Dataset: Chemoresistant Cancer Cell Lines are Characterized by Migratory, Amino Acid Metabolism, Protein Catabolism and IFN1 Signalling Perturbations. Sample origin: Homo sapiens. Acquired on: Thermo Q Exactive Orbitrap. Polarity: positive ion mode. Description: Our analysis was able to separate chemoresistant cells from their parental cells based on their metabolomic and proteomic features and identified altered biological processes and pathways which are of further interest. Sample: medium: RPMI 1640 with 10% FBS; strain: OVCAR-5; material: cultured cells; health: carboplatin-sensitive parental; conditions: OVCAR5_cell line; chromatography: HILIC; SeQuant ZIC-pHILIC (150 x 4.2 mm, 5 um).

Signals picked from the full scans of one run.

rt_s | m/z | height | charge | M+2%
639 | 280.1391 | 2.2e6 | - | -
639 | 145.0036 | 2.2e6 | - | -
639 | 189.0872 | 2.1e6 | - | -
639 | 144.9590 | 1.3e6 | - | -
639 | 212.1335 | 1.1e6 | - | -
639 | 241.1545 | 1.0e6 | - | -
639 | 147.0029 | 9.8e5 | - | -
639 | 476.1344 | 8.6e5 | - | -
639 | 290.1532 | 7.3e5 | - | -
639 | 363.1194 | 6.7e5 | - | -
640 | 132.0814 | 2.5e6 | - | -
640 | 212.0742 | 1.6e6 | - | -
640 | 276.1961 | 1.6e6 | - | -
640 | 212.0789 | 1.5e6 | - | -
640 | 146.9683 | 1.5e6 | - | -
640 | 210.8990 | 8.2e5 | - | -
640 | 269.0879 | 8.0e5 | - | -
640 | 212.8973 | 7.1e5 | - | -
640 | 139.0503 | 6.6e5 | - | -
640 | 322.8277 | 6.6e5 | - | -
640 | 214.1002 | 1.8e6 | - | -
640 | 324.8656 | 6.5e5 | - | -
641 | 215.0946 | 9.1e5 | - | -
643 | 324.1103 | 2.7e6 | 1 | 45
643 | 132.0881 | 2.3e6 | - | -
643 | 212.1162 | 1.2e6 | - | -
643 | 786.5989 | 1.1e6 | - | -
643 | 356.2793 | 7.8e5 | - | -
644 | 118.0537 | 3.2e6 | - | -
644 | 311.9655 | 2.1e6 | - | -
644 | 309.9672 | 1.9e6 | - | -
644 | 131.3371 | 1.3e6 | - | -
644 | 132.8723 | 1.3e6 | - | -
644 | 237.0485 | 1.3e6 | - | -
644 | 118.7370 | 1.2e6 | - | -
644 | 346.0924 | 1.1e6 | - | -
644 | 117.4398 | 9.8e5 | - | -
644 | 258.1088 | 8.8e5 | - | -
644 | 88.0757 | 8.2e5 | - | -
644 | 291.0701 | 8.1e5 | - | -
644 | 398.8994 | 7.1e5 | - | -
644 | 222.0382 | 6.1e5 | - | -
645 | 223.0327 | 3.1e6 | - | -
645 | 132.0610 | 2.8e6 | - | -
645 | 358.2698 | 1.8e6 | - | -
645 | 457.2047 | 9.7e5 | - | -
645 | 285.1791 | 9.1e5 | - | -
645 | 188.1282 | 8.5e5 | - | -
646 | 119.0836 | 3.3e6 | - | -
646 | 118.1222 | 2.5e6 | - | -
646 | 132.1437 | 2.5e6 | - | -
646 | 132.0645 | 2.4e6 | - | -
646 | 132.1257 | 1.6e6 | - | -
646 | 176.0659 | 1.5e6 | - | -
646 | 340.2814 | 1.0e6 | - | -
646 | 349.7665 | 8.8e5 | - | -
647 | 263.1964 | 3.0e6 | - | -
647 | 132.1406 | 2.8e6 | - | -
647 | 154.0839 | 1.9e6 | - | -
647 | 174.1239 | 1.8e6 | - | -
647 | 456.2056 | 1.5e6 | - | -
647 | 190.0826 | 9.1e5 | - | -
648 | 235.1650 | 2.1e6 | - | -
648 | 455.2051 | 1.7e6 | - | -
648 | 105.9568 | 5.5e5 | - | -
649 | 235.0504 | 2.2e6 | - | -
649 | 405.8069 | 1.1e6 | - | -
649 | 235.9255 | 1.0e6 | - | -
649 | 400.8981 | 1.0e6 | - | -
649 | 324.8257 | 8.1e5 | - | -
650 | 557.1801 | 9.9e5 | - | -
650 | 297.0872 | 8.4e5 | - | -
651 | 504.3277 | 9.4e5 | - | -
652 | 336.1771 | 1.3e6 | - | -
652 | 514.3125 | 9.9e5 | - | -
652 | 249.1846 | 6.7e5 | - | -
653 | 102.0664 | 1.1e6 | - | -
654 | 445.1649 | 3.2e6 | 1 | -
654 | 170.0424 | 9.4e5 | - | -
654 | 227.1875 | 7.1e5 | - | -
654 | 322.8276 | 6.5e5 | - | -
654 | 122.0690 | 5.6e5 | - | -
658 | 144.9634 | 2.3e6 | - | -
658 | 191.1028 | 1.6e6 | - | -
658 | 146.9612 | 1.1e6 | - | -
658 | 160.1080 | 8.6e5 | - | -
659 | 145.0270 | 1.4e6 | - | -
659 | 192.0244 | 9.1e5 | - | -
659 | 231.1338 | 8.0e5 | - | -
659 | 403.1117 | 7.5e5 | - | -
659 | 128.0708 | 6.9e5 | - | -
659 | 229.1011 | 6.6e5 | - | -
659 | 147.0764 | 6.5e5 | - | -
659 | 90.0914 | 6.2e5 | - | -
660 | 144.9978 | 1.9e6 | - | -
660 | 145.0302 | 1.1e6 | - | -
660 | 146.9963 | 9.2e5 | - | -
660 | 176.0378 | 1.3e6 | - | -
660 | 227.0640 | 1.1e6 | - | -
661 | 106.0500 | 2.8e6 | - | -
661 | 279.1578 | 8.1e5 | - | -
661 | 245.1861 | 7.9e5 | - | -
661 | 324.8657 | 7.1e5 | - | -
661 | 416.7790 | 6.9e5 | - | -
661 | 145.8693 | 6.2e5 | - | -
661 | 217.0335 | 5.5e5 | - | -
661 | 100.1121 | 5.5e5 | - | -
662 | 166.9803 | 7.5e5 | - | -
662 | 144.1021 | 6.7e5 | - | -
662 | 412.7829 | 6.1e5 | - | -
662 | 151.8616 | 5.9e5 | - | -
662 | 146.9327 | 5.9e5 | - | -
663 | 178.0863 | 1.6e6 | - | -
663 | 149.0640 | 1.2e6 | - | -
663 | 212.8972 | 1.1e6 | - | -
663 | 331.2542 | 8.4e5 | - | -
663 | 340.7389 | 6.3e5 | - | -
663 | 232.1906 | 6.0e5 | - | -
664 | 130.9666 | 3.3e6 | - | -
664 | 500.7130 | 1.1e6 | - | -
664 | 701.4927 | 8.6e5 | - | -
665 | 112.0507 | 8.9e5 | - | -
665 | 149.0233 | 8.5e5 | - | -
665 | 109.0634 | 8.5e5 | - | -
665 | 147.0280 | 6.0e5 | - | -
666 | 194.0226 | 9.7e5 | - | -
666 | 300.2037 | 9.4e5 | - | -
666 | 315.1583 | 8.0e5 | - | -
666 | 104.9590 | 6.8e5 | - | -
666 | 472.3770 | 6.7e5 | - | -
666 | 188.0556 | 6.7e5 | - | -
667 | 139.0503 | 3.0e6 | - | -
667 | 417.7747 | 2.4e6 | - | -
667 | 341.9392 | 2.1e6 | - | -
667 | 504.7095 | 2.0e6 | - | -
667 | 343.9373 | 1.8e6 | - | -
667 | 151.0573 | 1.7e6 | - | -
667 | 285.8170 | 1.5e6 | - | -
667 | 158.0680 | 1.2e6 | - | -
667 | 102.0551 | 1.2e6 | - | -
667 | 227.6771 | 1.0e6 | - | -
667 | 210.8990 | 9.7e5 | - | -
667 | 760.5830 | 8.3e5 | - | -
667 | 430.8725 | 5.6e5 | - | -
668 | 261.0184 | 1.2e6 | - | -
668 | 146.9643 | 8.3e5 | - | -
668 | 600.4041 | 8.1e5 | - | -
668 | 372.7510 | 7.5e5 | - | -
668 | 786.5985 | 6.9e5 | - | -
669 | 155.0689 | 9.4e5 | - | -
669 | 217.9938 | 7.7e5 | - | -
669 | 367.1597 | 7.0e5 | - | -
670 | 150.0748 | 1.4e6 | - | -
670 | 327.8466 | 1.2e6 | - | -
670 | 261.1441 | 7.0e5 | - | -
670 | 150.1084 | 6.9e5 | - | -
670 | 322.8276 | 6.8e5 | - | -
670 | 212.1796 | 5.5e5 | - | -
670 | 259.0202 | 2.8e6 | - | -
670 | 144.9977 | 2.1e6 | - | -
670 | 175.1192 | 1.1e6 | - | -
670 | 212.1230 | 1.1e6 | - | -
670 | 423.1826 | 1.0e6 | - | -
670 | 351.2503 | 7.8e5 | - | -
670 | 432.8695 | 6.5e5 | - | -
670 | 168.0688 | 6.2e5 | - | -
670 | 146.9336 | 5.8e5 | - | -
671 | 502.7112 | 2.0e6 | - | -
671 | 150.0392 | 1.3e6 | - | -
671 | 227.1138 | 8.2e5 | - | -
672 | 121.9580 | 1.1e6 | - | -
672 | 184.0726 | 1.0e6 | - | -
672 | 146.9707 | 9.5e5 | - | -
673 | 144.9633 | 2.4e6 | - | -
673 | 193.1419 | 1.9e6 | - | -
673 | 145.0049 | 1.4e6 | - | -
673 | 212.0616 | 1.4e6 | - | -
673 | 146.9607 | 1.1e6 | - | -
673 | 225.1316 | 8.7e5 | - | -
673 | 600.4039 | 6.4e5 | - | -
674 | 132.9648 | 1.9e6 | - | -
674 | 146.9683 | 1.4e6 | - | -
674 | 257.1503 | 1.1e6 | - | -
674 | 123.9549 | 7.4e5 | - | -
674 | 340.2169 | 6.5e5 | - | -
674 | 151.8616 | 6.1e5 | - | -
675 | 144.9918 | 3.0e6 | - | -
675 | 387.2487 | 1.2e6 | - | -
675 | 506.7082 | 8.5e5 | - | -
675 | 88.0757 | 8.0e5 | - | -
675 | 212.1338 | 7.4e5 | - | -
675 | 209.1652 | 6.0e5 | - | -
675 | 378.1326 | 5.4e5 | - | -
676 | 194.1177 | 3.5e6 | - | -
676 | 144.9941 | 3.2e6 | - | -
676 | 138.0550 | 3.2e6 | - | -
676 | 325.8489 | 2.9e6 | - | -
676 | 145.0015 | 1.8e6 | - | -
676 | 212.1163 | 1.8e6 | - | -
676 | 170.1175 | 1.3e6 | - | -
676 | 215.0354 | 1.3e6 | - | -
676 | 187.1078 | 1.1e6 | - | -
676 | 195.1221 | 1.1e6 | - | -
676 | 123.0554 | 1.0e6 | - | -
676 | 212.1284 | 9.6e5 | - | -
676 | 186.1240 | 8.5e5 | - | -
676 | 217.0336 | 7.6e5 | - | -
676 | 186.1126 | 7.2e5 | - | -
676 | 125.9536 | 6.8e5 | - | -
676 | 127.0727 | 5.9e5 | - | -
677 | 144.9666 | 1.6e6 | - | -
677 | 144.9592 | 1.5e6 | - | -
677 | 144.9379 | 1.2e6 | - | -
677 | 349.7664 | 1.0e6 | - | -
677 | 212.0557 | 9.0e5 | - | -
677 | 216.0300 | 7.7e5 | - | -
677 | 146.0273 | 7.1e5 | - | -
678 | 244.8783 | 5.8e5 | - | -
679 | 162.9846 | 1.6e6 | - | -
679 | 276.1958 | 1.3e6 | - | -
679 | 191.0551 | 1.2e6 | - | -
679 | 153.8596 | 5.6e5 | - | -
680 | 217.1239 | 2.5e6 | - | -
680 | 240.1101 | 1.3e6 | - | -
680 | 402.1167 | 9.4e5 | - | -
680 | 156.0874 | 5.7e5 | - | -
680 | 429.2160 | 1.3e6 | - | -
680 | 300.2043 | 7.8e5 | - | -
680 | 315.0436 | 7.1e5 | - | -
680 | 279.1588 | 6.4e5 | - | -
681 | 416.1849 | 1.3e6 | - | -
681 | 199.0635 | 1.2e6 | - | -
681 | 291.1009 | 1.0e6 | - | -
681 | 308.0453 | 9.1e5 | - | -
681 | 321.0762 | 7.4e5 | - | -
681 | 244.1181 | 7.0e5 | - | -
681 | 212.0120 | 6.4e5 | - | -
681 | 422.2185 | 5.6e5 | - | -
681 | 192.1296 | 5.6e5 | - | -
681 | 114.0915 | 5.5e5 | - | -
682 | 146.9926 | 1.4e6 | - | -
682 | 199.1011 | 9.4e5 | - | -
682 | 146.0603 | 6.7e5 | - | -
682 | 127.0892 | 6.2e5 | - | -
682 | 155.1116 | 5.8e5 | - | -
683 | 203.1394 | 1.8e6 | - | -
683 | 351.2504 | 7.4e5 | - | -
683 | 455.1671 | 7.1e5 | - | -
683 | 416.1598 | 5.6e5 | - | -
684 | 195.1348 | 2.7e6 | - | -
684 | 227.0791 | 1.9e6 | - | -
684 | 186.0764 | 7.4e5 | - | -
684 | 291.0315 | 6.5e5 | - | -
685 | 222.0974 | 3.3e6 | - | -
685 | 172.1334 | 2.6e6 | - | -
685 | 380.1347 | 1.3e6 | - | -
685 | 212.1225 | 1.2e6 | - | -
685 | 146.9962 | 1.0e6 | - | -
685 | 212.1761 | 7.6e5 | - | -
685 | 239.1390 | 6.1e5 | - | -
686 | 422.1830 | 5.5e5 | - | -
687 | 244.0792 | 3.3e6 | - | -
688 | 158.0639 | 6.6e5 | - | -
689 | 212.1122 | 1.6e6 | - | -
689 | 146.9899 | 1.5e6 | - | -
689 | 145.0300 | 1.0e6 | - | -
689 | 168.0689 | 9.3e5 | - | -
689 | 146.0273 | 6.5e5 | - | -
689 | 195.0520 | 6.1e5 | - | -
690 | 175.0715 | 8.9e5 | - | -
691 | 224.1131 | 7.5e5 | - | -
691 | 134.0813 | 6.8e5 | - | -
695 | 212.0168 | 6.9e5 | - | -
695 | 340.2171 | 6.2e5 | - | -
696 | 238.9913 | 1.0e6 | - | -
698 | 418.0450 | 5.9e5 | - | -
699 | 244.0927 | 3.5e6 | - | -
699 | 136.0427 | 1.5e6 | - | -
699 | 212.1291 | 1.2e6 | - | -
699 | 256.1142 | 5.5e5 | - | -
700 | 164.0920 | 2.3e6 | - | -
700 | 112.0507 | 1.4e6 | - | -
700 | 162.1128 | 1.4e6 | - | -
700 | 266.0747 | 9.5e5 | - | -
700 | 237.0869 | 8.0e5 | - | -
701 | 170.0808 | 5.6e5 | - | -
701 | 275.0906 | 1.9e6 | - | -
701 | 106.0864 | 1.5e6 | - | -
701 | 153.0408 | 7.1e5 | - | -
701 | 342.1384 | 6.0e5 | - | -
701 | 274.0945 | 6.0e5 | - | -
701 | 253.1088 | 5.5e5 | - | -
702 | 244.0656 | 8.5e5 | - | -
703 | 145.0472 | 2.4e6 | - | -
703 | 127.0503 | 2.2e6 | - | -
703 | 270.1351 | 1.8e6 | - | -
703 | 249.0207 | 9.1e5 | - | -
703 | 212.1225 | 9.1e5 | - | -
703 | 305.2288 | 9.0e5 | - | -
703 | 269.1389 | 6.6e5 | - | -
703 | 146.9965 | 5.8e5 | - | -
704 | 101.0599 | 1.0e6 | - | -
704 | 359.1844 | 7.3e5 | - | -
704 | 147.0019 | 6.1e5 | - | -
704 | 217.1175 | 6.0e5 | - | -
704 | 238.0743 | 5.8e5 | - | -
705 | 144.1023 | 8.0e5 | - | -
705 | 146.0814 | 5.7e5 | - | -
707 | 261.1445 | 5.6e5 | - | -
708 | 204.0301 | 1.6e6 | - | -
710 | 169.0474 | 1.8e6 | - | -
710 | 144.9660 | 1.2e6 | - | -
710 | 212.0129 | 6.8e5 | - | -
710 | 422.7441 | 5.7e5 | - | -
711 | 173.0421 | 7.3e5 | - | -
712 | 383.2173 | 9.4e5 | - | -
712 | 245.0770 | 8.5e5 | - | -
712 | 472.3761 | 5.7e5 | - | -
713 | 212.1345 | 8.2e5 | - | -
713 | 277.2296 | 6.5e5 | - | -
714 | 291.0319 | 8.4e5 | - | -
715 | 191.0290 | 2.2e6 | - | -
715 | 478.1470 | 9.2e5 | - | -
716 | 203.1393 | 1.5e6 | - | -
716 | 217.0684 | 9.0e5 | - | -
717 | 143.0817 | 1.3e6 | - | -
717 | 276.1445 | 5.7e5 | - | -
717 | 666.1310 | 5.7e5 | - | -
718 | 337.0872 | 2.6e6 | - | -
718 | 211.1301 | 6.4e5 | - | -
718 | 212.1744 | 6.3e5 | - | -
718 | 232.1905 | 6.2e5 | - | -
719 | 187.1079 | 7.3e5 | - | -
720 | 146.9648 | 5.6e5 | - | -
720 | 600.4049 | 5.9e5 | - | -
722 | 118.0982 | 1.1e6 | - | -
722 | 118.0703 | 1.1e6 | - | -
722 | 212.0147 | 5.8e5 | - | -
723 | 786.5990 | 7.6e5 | - | -
723 | 344.2544 | 7.2e5 | - | -
724 | 118.0520 | 7.2e5 | - | -
725 | 118.0946 | 2.1e6 | - | -
725 | 118.0728 | 2.0e6 | - | -
725 | 145.0046 | 1.8e6 | - | -
725 | 118.1014 | 1.7e6 | - | -
725 | 331.7550 | 5.8e5 | - | -
726 | 212.0787 | 2.1e6 | - | -
726 | 257.0746 | 1.6e6 | - | -
726 | 215.0943 | 1.4e6 | - | -
726 | 119.0832 | 1.1e6 | - | -
726 | 207.0191 | 6.0e5 | - | -
727 | 156.1022 | 1.9e6 | - | -
727 | 123.0968 | 1.1e6 | - | -
727 | 123.1032 | 7.2e5 | - | -
727 | 359.0688 | 6.9e5 | - | -
727 | 173.0926 | 5.8e5 | - | -
728 | 241.1546 | 1.1e6 | - | -
728 | 225.1318 | 6.4e5 | - | -
728 | 146.0814 | 6.3e5 | - | -
729 | 159.1130 | 1.1e6 | - | -
729 | 221.0349 | 1.0e6 | - | -
729 | 171.1491 | 5.9e5 | - | -
730 | 104.0708 | 2.6e6 | - | -
730 | 403.1470 | 2.0e6 | - | -
730 | 115.0504 | 2.0e6 | - | -
730 | 278.1237 | 1.3e6 | - | -
730 | 335.1875 | 1.3e6 | - | -
730 | 144.9372 | 9.4e5 | - | -
730 | 211.1057 | 8.2e5 | - | -
730 | 203.0530 | 7.8e5 | - | -
730 | 212.0175 | 7.6e5 | - | -
730 | 118.0539 | 7.4e5 | - | -
730 | 223.0328 | 6.3e5 | - | -
730 | 172.1334 | 3.0e6 | - | -
730 | 156.0770 | 5.5e5 | - | -
731 | 212.0618 | 1.2e6 | - | -
731 | 146.9618 | 9.4e5 | - | -
731 | 423.1834 | 6.5e5 | - | -
731 | 212.1783 | 6.1e5 | - | -
732 | 201.5758 | 1.8e6 | - | -
732 | 279.0466 | 1.5e6 | - | -
732 | 171.0960 | 1.5e6 | - | -
732 | 146.9683 | 1.1e6 | - | -
732 | 188.1759 | 8.9e5 | - | -
732 | 212.0560 | 8.0e5 | - | -
732 | 249.1848 | 7.4e5 | - | -
732 | 245.1498 | 6.2e5 | - | -
733 | 404.1429 | 8.5e5 | - | -
733 | 227.1874 | 7.2e5 | - | -
734 | 124.0873 | 1.0e6 | - | -
735 | 445.1649 | 2.1e6 | - | -
735 | 145.0013 | 1.8e6 | - | -
735 | 144.1020 | 1.7e6 | - | -
735 | 164.9815 | 9.8e5 | - | -
736 | 331.2543 | 1.5e6 | - | -
737 | 116.0348 | 2.2e6 | - | -
737 | 235.9256 | 9.3e5 | - | -
739 | 200.1759 | 2.3e6 | - | -
740 | 329.1541 | 1.5e6 | - | -
741 | 116.7075 | 2.3e6 | - | -
